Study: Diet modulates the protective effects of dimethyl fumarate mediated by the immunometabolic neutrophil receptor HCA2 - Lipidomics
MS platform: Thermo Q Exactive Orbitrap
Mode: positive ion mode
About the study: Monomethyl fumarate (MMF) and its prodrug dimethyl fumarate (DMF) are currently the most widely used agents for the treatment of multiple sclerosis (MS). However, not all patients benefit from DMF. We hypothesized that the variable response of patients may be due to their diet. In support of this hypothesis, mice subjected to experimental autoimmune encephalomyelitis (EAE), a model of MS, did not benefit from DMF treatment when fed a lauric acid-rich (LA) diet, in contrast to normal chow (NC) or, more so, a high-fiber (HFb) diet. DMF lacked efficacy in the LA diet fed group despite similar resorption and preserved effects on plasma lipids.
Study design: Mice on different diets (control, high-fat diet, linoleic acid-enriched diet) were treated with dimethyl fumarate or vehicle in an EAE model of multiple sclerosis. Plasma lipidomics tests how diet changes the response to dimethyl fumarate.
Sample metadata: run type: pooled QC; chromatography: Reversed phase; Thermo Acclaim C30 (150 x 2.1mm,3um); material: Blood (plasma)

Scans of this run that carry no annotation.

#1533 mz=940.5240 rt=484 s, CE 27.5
621.4862   100
146.9823   98
91.9527   46
745.4757   40
86.0968   36
804.5504   28
599.5056   22
247.3085   11
137.0368   11
248.3121   11
246.7819   10
181.0766   9
104.9675   8
86.0551   8

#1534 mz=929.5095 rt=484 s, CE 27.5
286.9911   100
929.5109   20
91.9505   15
625.2872   4
695.6419   4
286.9586   4
555.1481   4
717.2092   4
655.6343   4
485.2080   3
634.5941   3
82.9442   3

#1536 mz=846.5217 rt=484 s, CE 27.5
595.4740   100
146.9826   95
719.4570   40
573.4907   39
86.0967   34
91.9485   34
91.9548   28
778.5406   21
184.0755   15
337.1203   14
554.8200   13
158.1684   13
132.8586   13
575.0556   12
215.1794   11

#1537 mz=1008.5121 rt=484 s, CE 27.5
621.4849   100
745.4832   56
146.9822   46
91.9501   44
804.5458   42
86.0968   32
599.5035   25
240.8746   14
658.5454   12
369.3320   12
483.1069   11

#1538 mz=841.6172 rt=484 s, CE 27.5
184.0741   100
91.9538   98
839.1644   30
485.7699   27
403.8556   26
67.9227   22

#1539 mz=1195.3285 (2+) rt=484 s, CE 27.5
621.4940   100
804.5497   51
1888.3040   38
2002.3877   38
745.4807   34
1795.8584   31
560.0110   29
403.0727   25
472.2568   24
459.1488   22
191.3745   20
352.8943   20
222.9737   17

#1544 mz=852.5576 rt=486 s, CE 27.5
91.9530   100
146.9823   40
154.0869   28
72.0044   27
113.9699   27
141.0882   26

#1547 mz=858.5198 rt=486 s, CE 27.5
184.0739   100
283.0196   32
185.0775   21
86.0968   10
607.4706   8
186.0788   8
576.5089   6
91.9541   5
146.9823   5
91.9482   4
284.0243   4
779.1895   3
208.8601   2
75.0461   2
404.8504   2
134.1549   2

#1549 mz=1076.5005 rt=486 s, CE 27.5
621.4893   100
146.9824   91
804.5461   65
745.4779   51
91.9485   41
599.5063   36
91.9544   30
758.9539   27
952.9042   22
714.4642   21
136.1114   20
107.0892   19

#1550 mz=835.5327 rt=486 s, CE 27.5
184.0740   100
91.9520   45
185.0769   33
186.0784   10
435.1734   10
340.9465   9

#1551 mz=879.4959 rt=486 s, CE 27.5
286.9914   100
696.5078   21
879.5010   19
146.9826   17
91.9521   15
305.0007   5
86.0968   5
461.2058   4
808.7903   4
514.8289   4
328.0183   4
557.6356   4
109.8838   4

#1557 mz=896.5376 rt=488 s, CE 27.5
645.4886   100
91.9506   67
146.9824   49
86.0971   47
769.4828   28
449.3122   13
365.7874   13
298.9390   12
420.1775   12
337.2738   12
358.9647   11
176.1615   11

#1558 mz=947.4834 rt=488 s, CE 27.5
286.9913   100
879.4970   55
91.9543   37
91.9483   33
706.6310   18
585.6650   17
542.5127   16

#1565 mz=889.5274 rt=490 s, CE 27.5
621.4882   100
91.9517   70
146.9822   67
86.0968   39
745.4741   29
258.0206   17
812.7894   17

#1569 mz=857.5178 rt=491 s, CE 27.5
184.0740   100
283.0196   12
185.0776   10
86.0967   4
91.9533   2
125.0008   2
575.5046   2
821.8776   1
262.2935   1

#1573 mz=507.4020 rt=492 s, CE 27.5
507.4061   100
474.8346   21
388.7251   20
80.0562   16
192.8882   16

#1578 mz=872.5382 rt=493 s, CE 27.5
621.4867   100
146.9823   100
745.4840   32
86.0967   30
599.5091   19
91.9517   14
804.5496   14
69.0536   8
157.8961   5
815.0607   5
342.8583   4
108.8473   4
363.2940   4

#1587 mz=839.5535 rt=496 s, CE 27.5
91.9497   100
436.7134   34
703.9361   31
153.9984   29

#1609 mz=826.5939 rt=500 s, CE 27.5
184.0740   100
91.9489   18
86.0967   9
93.9597   7
343.7302   6
626.3060   6
509.2772   6
585.5468   6
191.9055   5

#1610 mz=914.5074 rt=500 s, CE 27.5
91.9505   100
595.4720   89
146.9829   76
778.5349   43
86.0968   28
126.9477   28
309.2809   26
286.9120   22
69.0009   19
87.0761   19

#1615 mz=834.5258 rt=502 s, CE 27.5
184.0741   100
185.0775   20
146.9820   9
186.0787   8
86.0967   7
583.4735   7
91.9540   3
766.5350   3
561.4913   2
707.4609   2
91.9479   2
104.1073   2
746.3397   1
109.8981   1
425.9285   1
414.1820   1
720.5910   1
750.8149   1
513.4974   1

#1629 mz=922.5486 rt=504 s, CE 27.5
671.5022   100
91.9540   57
146.9826   47
854.5712   27
583.9410   26
143.0693   26
797.8571   21
120.1341   20
86.0968   18

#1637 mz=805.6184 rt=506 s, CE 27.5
184.0741   100
86.0968   6
146.9822   4
622.4885   2
91.9488   2
125.0004   1
91.9549   1

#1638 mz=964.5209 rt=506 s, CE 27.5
645.4861   100
146.9822   32
769.4865   30
91.9527   25
86.0968   21
828.5481   16
623.5018   15
91.9471   9
117.8950   6
106.0559   5
253.9596   5
127.1105   5

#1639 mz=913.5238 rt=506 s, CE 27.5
645.4889   100
91.9486   40
146.9825   40
86.0969   31
769.4740   27
91.9551   25
828.5511   21
623.5062   14
164.8382   10
301.8373   8
206.2215   8
77.0347   7
76.8778   7
80.0963   7
121.1225   7

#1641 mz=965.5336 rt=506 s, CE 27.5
646.4921   100
91.9493   54
146.9823   45
770.4800   37
86.0967   34
829.5491   24
624.5027   18
537.8867   15
381.0845   14
229.1773   12
69.0387   12

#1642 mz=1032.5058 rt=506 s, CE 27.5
645.4864   100
769.4780   41
91.9494   30
146.9826   26
86.0967   26
828.5532   24
669.3852   11
202.2600   9
159.1089   9

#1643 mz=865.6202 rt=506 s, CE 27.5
184.0741   100
91.9480   48
91.9542   45
430.8520   19
255.0809   19
303.1498   18

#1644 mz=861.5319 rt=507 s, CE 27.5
542.4918   100
666.4840   77
91.9525   74
86.0966   32
725.5469   30
778.2332   29
660.0961   28
118.9266   26
550.3520   25
179.1469   24
165.9300   22

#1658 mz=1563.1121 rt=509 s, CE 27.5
184.0740   100
185.0770   6
542.4966   6
1090.3240   5
1259.3807   4
645.4862   4
666.4871   4
544.9984   4
203.8825   3
474.6863   3
399.3415   3
257.3141   3
124.9997   2
189.0455   2
215.7969   2
169.6015   2
124.4943   2
119.3340   2
140.6059   2
160.9600   2

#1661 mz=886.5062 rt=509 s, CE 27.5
645.4861   100
146.9825   51
91.9526   50
86.0966   32
769.4737   29
828.5522   27
247.0442   12

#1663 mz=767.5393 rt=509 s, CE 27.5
184.0741   100
91.9535   16
146.9823   12
185.0780   8
86.0967   7
527.2380   5
357.6593   5
103.8633   5

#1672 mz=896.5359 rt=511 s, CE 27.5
645.4877   100
146.9823   40
769.4807   31
86.0967   26
828.5547   12
623.5065   12
513.2383   3
91.9507   2
71.0732   2
441.2405   1
71.0859   1
188.0095   1

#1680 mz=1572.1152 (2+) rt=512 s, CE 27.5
828.5513   100
645.4841   94
769.4846   84
542.4937   71
666.4885   68
725.5657   50
646.4941   44
935.6501   28
2046.0724   26
1175.0793   25
829.5579   25
838.9564   23
770.4919   22
1108.8861   22
483.5643   22
343.8002   19
360.4594   18
357.7946   18

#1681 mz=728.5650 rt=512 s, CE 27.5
146.9824   100
86.0968   29
545.4503   26
523.4753   22
91.9535   7
669.4523   6
71.0858   4
109.1018   3
57.0704   3
544.5016   3
85.1015   3
188.0088   2
211.2068   2
441.2365   2
95.0861   2
543.4940   2
413.2125   2
486.1136   2
123.1172   2
188.8610   2
577.8143   2
395.9518   2
78.9487   2

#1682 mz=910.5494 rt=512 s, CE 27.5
645.4902   100
146.9825   46
91.9529   38
86.0970   37
769.4828   30
623.5045   21
610.5406   17
141.9448   15
258.1666   15
678.8165   14
458.9724   14
470.1692   14
340.0872   14
140.1358   13
601.2252   13
254.3175   13

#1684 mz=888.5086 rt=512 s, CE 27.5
645.4852   100
91.9487   94
91.9549   71
146.9822   47
647.4902   42
86.0970   38
773.7725   36
645.0225   35

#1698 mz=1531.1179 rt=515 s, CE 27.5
542.4922   100
666.4858   78
543.4955   67
645.4866   56
667.4901   51
646.4918   44
146.9823   38
725.5574   24
769.4781   20
726.5667   19
770.4882   17
828.5485   13
829.5521   12
198.0907   5
502.5038   5
623.5007   4
155.1731   4
542.4081   4
323.6627   4

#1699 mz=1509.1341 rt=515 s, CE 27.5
184.0739   100
125.0001   3
104.1073   2
806.5676   2
146.9822   2
666.4870   1
421.5386   1
305.8672   1
482.8711   1
678.4935   1
184.1350   1
206.7088   1
134.8492   1
319.9395   1
166.6057   1

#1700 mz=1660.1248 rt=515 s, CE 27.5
671.5031   100
645.4871   96
769.4806   31
795.4935   27
146.9824   24
828.5540   18
854.5729   12
623.5082   12
649.5201   9
513.2431   5
198.0902   5
666.4854   5
470.3750   3
378.7157   3
361.4537   3
329.2901   3
248.4324   3
189.9764   3
199.4282   2
158.5901   2
160.7222   2
128.8814   2

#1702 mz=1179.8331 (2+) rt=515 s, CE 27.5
645.4866   100
666.4869   85
542.4935   74
769.4803   54
828.5590   47
725.5571   37
646.4905   33
667.4941   19
829.5634   19
543.4993   17
770.4874   14
726.5590   9
623.5054   8
1381.5544   8
673.8538   8
1083.7278   7
575.4006   7
576.8547   7
291.5941   6
334.4751   5
226.4965   5
244.3601   5
219.8236   5
207.0504   4

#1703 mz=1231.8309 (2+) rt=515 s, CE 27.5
645.4879   100
769.4808   44
828.5534   35
646.4908   32
770.4854   11
829.5599   11
623.5048   6
666.4847   4
701.5620   4
1082.4233   4
1920.7881   4
866.9863   3
725.5534   3
823.4702   3
386.0099   3
279.3423   2
260.0601   2
173.5745   2

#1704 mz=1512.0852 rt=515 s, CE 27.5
184.0739   100
146.9821   4
125.0002   3
185.0775   3
712.7915   2
198.0898   2
698.6630   2
264.3258   2
110.0008   2
391.0341   2
122.2262   2
131.4549   2

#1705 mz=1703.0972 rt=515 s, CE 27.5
645.4882   100
646.4913   45
828.5598   31
769.4879   30
146.9820   22
770.4916   16
829.5621   15
1439.2781   9
645.5718   8
368.3705   8
412.2104   7
310.2668   6
222.2435   6
325.2029   6
130.1739   5
134.1586   4

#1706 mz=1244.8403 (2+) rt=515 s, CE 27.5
645.4874   100
671.5046   54
769.4811   52
828.5557   42
795.4969   27
646.4838   25
770.4884   17
854.5756   15
672.5139   15
829.5587   14
623.5113   10
796.5009   8
1857.5643   7
615.6271   6
649.5289   6
872.9811   6
688.3738   6
593.0649   5
519.7274   5
397.5485   5
294.9289   5
279.2104   4
212.8671   4
216.8065   3

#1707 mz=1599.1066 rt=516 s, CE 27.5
666.4881   100
542.4936   97
645.4910   78
146.9815   41
184.0735   39
769.4759   35
671.5082   31
1537.9202   28
731.6830   27
846.7930   26
725.5571   26
1461.6787   23
376.1821   22
562.5741   22
420.3549   21
459.5120   18
120.5211   13
135.2300   12
116.5813   12
119.1514   11
126.9698   11
112.0028   10
116.8178   9

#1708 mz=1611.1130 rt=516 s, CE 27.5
184.0741   100
645.4905   71
646.4903   40
146.9827   34
621.4940   32
779.1208   27
769.4863   24
217.0294   18
198.0888   17
417.9614   17
404.8518   16
110.7589   12

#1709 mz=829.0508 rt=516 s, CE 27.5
645.4880   100
146.9823   79
86.0967   47
91.9499   19
623.5035   14
769.4795   13
646.4899   9
645.3796   5
513.2375   5
441.2361   3
408.8129   3
595.1226   3
379.6551   3
71.0859   3
743.3756   3
95.0863   3

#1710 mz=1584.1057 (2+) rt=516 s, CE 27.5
645.4868   100
769.4818   77
828.5546   49
542.4934   43
829.5563   38
646.4920   28
770.4789   27
666.4852   24
595.4734   21
778.5411   21
1213.0220   20
417.5370   17
727.9124   17
298.2137   13

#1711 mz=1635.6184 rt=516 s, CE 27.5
645.4877   100
646.4910   74
769.4820   35
146.9823   27
770.4852   26
828.5518   16
829.5634   14
623.5087   10
624.5115   9
647.4968   5
578.9718   4
513.2424   3
198.0895   3
849.6999   3
577.5647   3
514.2405   3
237.2646   2
162.5648   2
163.0468   2
159.4745   2
125.2794   1

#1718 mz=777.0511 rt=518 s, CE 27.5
184.0739   100
91.9485   6
91.9544   6
207.9990   5
86.0968   5
241.9521   3
162.9571   3
317.3184   3
411.3477   3
387.0452   3
228.1505   3
682.3999   3
523.1716   3
172.9713   3
328.3401   3
374.2907   2
353.9975   2
62.0697   2
